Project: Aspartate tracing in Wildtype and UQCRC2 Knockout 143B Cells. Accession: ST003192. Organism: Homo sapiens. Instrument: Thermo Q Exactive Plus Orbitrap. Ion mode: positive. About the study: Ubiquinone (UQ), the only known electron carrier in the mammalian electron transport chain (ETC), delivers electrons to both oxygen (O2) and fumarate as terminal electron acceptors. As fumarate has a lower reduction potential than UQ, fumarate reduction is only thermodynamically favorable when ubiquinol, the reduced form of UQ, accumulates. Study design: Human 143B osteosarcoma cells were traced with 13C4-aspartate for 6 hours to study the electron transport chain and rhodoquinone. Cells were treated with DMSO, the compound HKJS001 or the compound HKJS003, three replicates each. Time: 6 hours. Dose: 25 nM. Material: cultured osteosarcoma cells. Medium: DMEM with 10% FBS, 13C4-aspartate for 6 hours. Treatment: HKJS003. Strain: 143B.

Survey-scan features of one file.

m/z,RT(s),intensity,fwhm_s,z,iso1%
74.097,643,7.6e6,18,-,-
118.086,644,1.1e6,213,-,-
74.097,646,7.6e6,6,-,-
157.079,646,2.9e5,29,-,-
88.076,647,8.7e6,7,-,-
613.158,649,2.6e6,16,1,25
635.141,649,3.8e5,15,1,20
100.112,652,1.8e6,128,-,-
215.154,659,7.1e5,6,1,15
119.086,662,4.9e5,58,-,-
249.071,665,5.0e5,16,-,-
484.975,665,3.2e5,20,1,13
144.982,668,1.7e6,60,1,5
88.076,669,8.7e6,6,-,-
74.097,669,7.6e6,9,-,-
322.992,672,4.3e5,26,-,-
113.107,674,1.6e6,60,-,-
88.076,677,8.8e6,16,-,-
189.159,677,4.0e5,22,1,10
74.097,678,8.1e6,12,-,-
171.149,690,7.7e6,7,-,-
74.097,691,7.9e6,7,-,-
116.071,694,4.3e5,23,-,-
133.097,694,3.5e5,22,-,-
74.097,696,8.2e6,10,-,-
144.982,701,1.8e6,72,-,-
157.079,701,5.2e5,6,-,-
119.086,704,4.6e5,7,-,-
215.153,707,3.8e5,20,1,17
161.128,709,2.6e5,23,-,-
88.076,713,8.9e6,10,-,-
171.149,713,7.8e6,20,-,-
113.107,713,1.6e6,28,-,-
90.092,713,4.3e5,249,-,-
215.154,717,4.3e5,6,-,-
130.050,719,4.5e5,73,-,-
119.086,720,4.8e5,16,-,-
124.059,720,3.0e5,246,-,-
89.079,726,4.5e5,227,-,-
113.107,731,1.7e6,36,-,-
